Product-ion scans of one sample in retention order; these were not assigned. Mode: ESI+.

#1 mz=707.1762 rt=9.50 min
1. 707.1693; 100
2. 693.5090; 2
3. 546.6425; 2
4. 431.0923; 2
5. 430.0882; 1
6. 429.0846; 2
7. 422.0237; 2
8. 372.0935; 2
9. 367.1413; 1
10. 361.0374; 2
11. 359.0649; 2
12. 358.0834; 2
13. 357.0647; 4
14. 356.0704; 4
15. 355.0685; 3
16. 299.0679; 2
17. 284.8220; 2
18. 283.0475; 3
19. 223.0602; 3
20. 206.8943; 2
21. 80.9480; 2

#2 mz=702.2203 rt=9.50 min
1. 445.1199; 13
2. 431.0883; 17
3. 430.0912; 14
4. 429.0891; 41
5. 373.0944; 10
6. 372.1025; 16
7. 371.1007; 27
8. 360.0316; 17
9. 359.0265; 37
10. 357.0665; 24
11. 356.0700; 50
12. 355.0715; 100
13. 342.0211; 10
14. 341.0113; 22
15. 300.0499; 10
16. 299.0604; 39
17. 297.0805; 26
18. 285.0136; 13
19. 281.0519; 14
20. 225.0451; 14
21. 223.0646; 53
22. 167.0562; 13

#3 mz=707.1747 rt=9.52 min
1. 707.1685; 100
2. 686.9484; 1
3. 447.7057; 1
4. 430.0902; 1
5. 372.1005; 1
6. 371.1023; 1
7. 361.0275; 3
8. 359.0308; 1
9. 358.0644; 2
10. 357.0681; 6
11. 356.0734; 1
12. 355.0720; 2
13. 301.0613; 1
14. 300.0592; 2
15. 299.0586; 2
16. 286.0048; 2
17. 284.8119; 1
18. 281.0500; 1
19. 223.0614; 2
20. 184.8874; 1
21. 80.9482; 3
22. 73.0466; 1

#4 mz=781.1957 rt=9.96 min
1. 781.1878; 100
2. 433.0867; 2
3. 431.0806; 3
4. 430.0921; 4
5. 373.0963; 5
6. 372.1041; 5
7. 371.0987; 8
8. 362.0233; 2
9. 361.0234; 2
10. 360.0317; 4
11. 359.0291; 4
12. 358.0759; 2
13. 357.0686; 11
14. 356.0728; 8
15. 355.0704; 10
16. 342.0153; 3
17. 300.0616; 4
18. 299.0643; 7
19. 286.0153; 2
20. 225.0470; 5
21. 223.0636; 9
22. 149.0472; 2

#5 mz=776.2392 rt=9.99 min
1. 446.1154; 9
2. 445.1174; 16
3. 430.0866; 29
4. 429.0843; 32
5. 372.1022; 18
6. 371.1008; 55
7. 360.0331; 13
8. 359.0280; 45
9. 357.0691; 25
10. 356.0697; 43
11. 355.0697; 100
12. 341.0189; 9
13. 301.0647; 9
14. 300.0622; 17
15. 299.0601; 35
16. 297.0825; 25
17. 285.0098; 16
18. 281.0533; 26
19. 225.0519; 9
20. 223.0617; 43
21. 149.0461; 9
22. 73.0464; 9

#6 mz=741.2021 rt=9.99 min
1. 430.0863; 13
2. 429.0879; 19
3. 415.0416; 24
4. 360.0225; 10
5. 359.0294; 45
6. 356.0817; 11
7. 355.0719; 27
8. 345.9722; 9
9. 344.9701; 19
10. 341.0174; 23
11. 300.0611; 44
12. 299.0619; 100
13. 282.0517; 9
14. 281.0504; 51
15. 239.0969; 16
16. 225.0422; 34
17. 221.0855; 27
18. 168.0540; 9
19. 167.0566; 33
20. 149.0449; 30
21. 147.0651; 15
22. 73.0455; 20

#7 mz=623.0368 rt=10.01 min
1. 623.0340; 100
2. 559.0153; 6
3. 558.0182; 29
4. 541.0092; 13
5. 540.0065; 86
6. 478.9640; 4
7. 477.9908; 39
8. 475.9946; 17
9. 457.9913; 10
10. 455.9881; 15
11. 415.9705; 15
12. 413.9723; 13
13. 393.9694; 19
14. 353.9566; 5
15. 351.9573; 7
16. 331.9539; 9
17. 329.9540; 4
18. 289.9420; 4

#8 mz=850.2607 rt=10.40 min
1. 447.1168; 6
2. 446.1210; 16
3. 445.1204; 26
4. 431.0848; 10
5. 430.0884; 14
6. 429.0883; 45
7. 373.0983; 17
8. 372.1005; 25
9. 371.1006; 82
10. 360.0290; 7
11. 359.0271; 20
12. 357.0667; 24
13. 356.0694; 35
14. 355.0698; 100
15. 341.0184; 9
16. 300.0612; 11
17. 299.0614; 28
18. 297.0804; 19
19. 285.0084; 7
20. 281.0510; 15
21. 224.0613; 6
22. 223.0634; 21

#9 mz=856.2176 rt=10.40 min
1. 856.2061; 100
2. 448.1175; 12
3. 432.0835; 16
4. 430.0893; 27
5. 429.0880; 15
6. 374.0989; 16
7. 373.0981; 44
8. 372.0990; 29
9. 371.0992; 33
10. 361.0256; 12
11. 359.0284; 18
12. 358.0737; 17
13. 357.0691; 57
14. 356.0700; 59
15. 355.0702; 57
16. 341.0196; 13
17. 302.0601; 14
18. 301.0600; 23
19. 299.0662; 15
20. 225.0606; 12
21. 224.0658; 19
22. 223.0664; 14

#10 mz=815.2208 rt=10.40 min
1. 503.1072; 13
2. 431.0904; 8
3. 430.0935; 9
4. 429.0882; 17
5. 417.0321; 8
6. 415.0389; 16
7. 359.0263; 9
8. 357.0674; 31
9. 356.0700; 39
10. 355.0692; 100
11. 301.0572; 8
12. 300.0588; 14
13. 299.0616; 38
14. 285.0120; 14
15. 281.0497; 22
16. 266.9966; 10
17. 240.0966; 9
18. 239.0931; 36
19. 225.0446; 21
20. 221.0803; 10
21. 167.0544; 11
22. 73.0475; 13

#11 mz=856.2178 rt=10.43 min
1. 856.2084; 100
2. 447.1144; 33
3. 446.1206; 21
4. 432.0835; 13
5. 431.0863; 33
6. 430.0879; 19
7. 429.0917; 19
8. 373.1002; 44
9. 372.1003; 37
10. 371.1000; 43
11. 361.0302; 17
12. 360.0345; 12
13. 359.0375; 10
14. 358.0677; 12
15. 357.0711; 67
16. 356.0681; 55
17. 355.0697; 78
18. 301.0623; 10
19. 299.0641; 24
20. 286.0090; 10
21. 281.0555; 11
22. 224.0629; 10

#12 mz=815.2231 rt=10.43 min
1. 416.0367; 9
2. 415.0393; 19
3. 373.0785; 8
4. 359.0299; 19
5. 357.0655; 20
6. 356.0740; 31
7. 355.0703; 100
8. 344.9799; 8
9. 341.0191; 7
10. 300.0594; 9
11. 299.0614; 48
12. 286.0031; 7
13. 285.0082; 10
14. 281.0542; 24
15. 240.0995; 8
16. 239.0931; 31
17. 225.0453; 12
18. 223.0808; 7
19. 221.0838; 17
20. 197.0791; 8
21. 149.0455; 9
22. 73.0462; 7

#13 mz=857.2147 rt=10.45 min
1. 857.2098; 77
2. 855.2086; 100
3. 449.1190; 5
4. 447.1236; 9
5. 433.0808; 6
6. 432.0789; 6
7. 431.0943; 9
8. 430.0880; 9
9. 429.0952; 7
10. 374.1065; 15
11. 373.0970; 9
12. 373.0649; 6
13. 372.1008; 12
14. 371.0937; 5
15. 360.0316; 10
16. 359.0629; 13
17. 358.0721; 15
18. 357.0690; 32
19. 356.0686; 20
20. 355.0694; 26
21. 299.0781; 9
22. 223.0578; 5

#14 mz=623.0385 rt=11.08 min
1. 623.0327; 100
2. 558.0157; 27
3. 541.0023; 8
4. 540.0071; 81
5. 477.9936; 15
6. 475.9915; 15
7. 455.9846; 20
8. 415.9676; 9
9. 413.9670; 12
10. 397.1994; 6
11. 393.9665; 11
12. 373.9682; 7
13. 331.9530; 10
14. 269.9435; 9
15. 267.1177; 11
16. 248.9202; 7

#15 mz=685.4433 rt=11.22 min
1. 685.4360; 100
2. 685.3385; 1

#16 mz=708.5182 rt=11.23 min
1. 665.4590; 4
2. 664.4631; 30
3. 663.4596; 54
4. 609.4043; 8
5. 608.3977; 33
6. 607.3918; 100
7. 553.3310; 6
8. 552.3304; 30
9. 552.2783; 5
10. 551.3281; 65
11. 551.2324; 5
12. 496.2766; 17
13. 495.2712; 54
14. 439.1886; 6
15. 413.8152; 4
16. 351.1792; 5
17. 307.1599; 4
18. 251.1259; 4
19. 216.9216; 6
20. 209.0787; 5

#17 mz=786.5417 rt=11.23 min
1. 664.4583; 16
2. 663.4579; 24
3. 608.3990; 15
4. 607.3901; 40
5. 552.3262; 11
6. 551.3287; 27
7. 496.2680; 5
8. 495.2679; 13
9. 187.0385; 6
10. 125.0897; 12
11. 124.0866; 100
12. 122.0950; 14

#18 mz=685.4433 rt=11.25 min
1. 685.4366; 100

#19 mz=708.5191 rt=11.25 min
1. 665.4578; 10
2. 664.4592; 40
3. 663.4544; 85
4. 609.4009; 11
5. 608.3974; 47
6. 607.3900; 100
7. 553.3233; 4
8. 552.3318; 22
9. 551.3267; 80
10. 497.2736; 5
11. 496.2696; 18
12. 495.2644; 37
13. 439.2101; 7

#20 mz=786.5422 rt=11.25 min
1. 665.4631; 4
2. 664.4623; 14
3. 663.4536; 38
4. 609.3958; 4
5. 608.3926; 19
6. 607.3939; 29
7. 552.3256; 11
8. 551.3268; 20
9. 495.2634; 8
10. 125.0905; 8
11. 124.0861; 100
12. 123.0981; 6
13. 122.0955; 37

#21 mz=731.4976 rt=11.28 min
1. 688.4474; 27
2. 687.4438; 100
3. 686.4442; 67
4. 685.4504; 7

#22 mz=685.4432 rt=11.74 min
1. 685.4341; 100
2. 423.2021; 2
3. 409.1897; 3
4. 248.1379; 2
5. 218.9141; 2
6. 181.0831; 3

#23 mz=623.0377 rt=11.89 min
1. 623.0360; 80
2. 621.2516; 12
3. 558.0251; 33
4. 553.2693; 13
5. 541.0040; 27
6. 540.0048; 100
7. 477.9889; 28
8. 476.0007; 16
9. 455.9979; 17
10. 415.9805; 23
11. 413.9735; 21
12. 393.9663; 21
13. 365.1685; 13
14. 363.1792; 16
15. 336.9488; 14
16. 309.9501; 15
17. 293.1313; 22
18. 226.9502; 32
19. 223.0638; 14
20. 216.9254; 24
21. 184.9774; 16
22. 80.9467; 14

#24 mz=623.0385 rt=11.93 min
1. 558.0197; 30
2. 541.0034; 13
3. 540.0032; 100
4. 477.9832; 37
5. 475.9906; 27
6. 457.9767; 15
7. 455.9876; 18
8. 393.9724; 15
9. 333.9525; 14
10. 307.1589; 17
11. 226.9545; 46
12. 195.0992; 18
13. 179.9770; 12
14. 158.9637; 20
15. 90.9748; 16

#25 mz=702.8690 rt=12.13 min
1. 430.9117; 13
2. 362.9243; 21
3. 294.9365; 5
4. 227.9547; 4
5. 226.9507; 100
6. 158.9631; 16
7. 90.9764; 5

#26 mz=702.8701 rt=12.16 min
1. 430.9149; 11
2. 362.9256; 15
3. 226.9505; 100
4. 158.9640; 17
5. 90.9768; 5

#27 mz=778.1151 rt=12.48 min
1. 644.0186; 6
2. 158.0863; 10
3. 157.0826; 100
4. 157.0482; 16

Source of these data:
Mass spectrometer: maXis
Study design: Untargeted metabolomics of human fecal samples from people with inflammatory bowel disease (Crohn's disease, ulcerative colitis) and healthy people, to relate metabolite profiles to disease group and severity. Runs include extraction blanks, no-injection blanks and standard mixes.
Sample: run type: blank
Dataset: IBD Severity Part 2 Human Samples
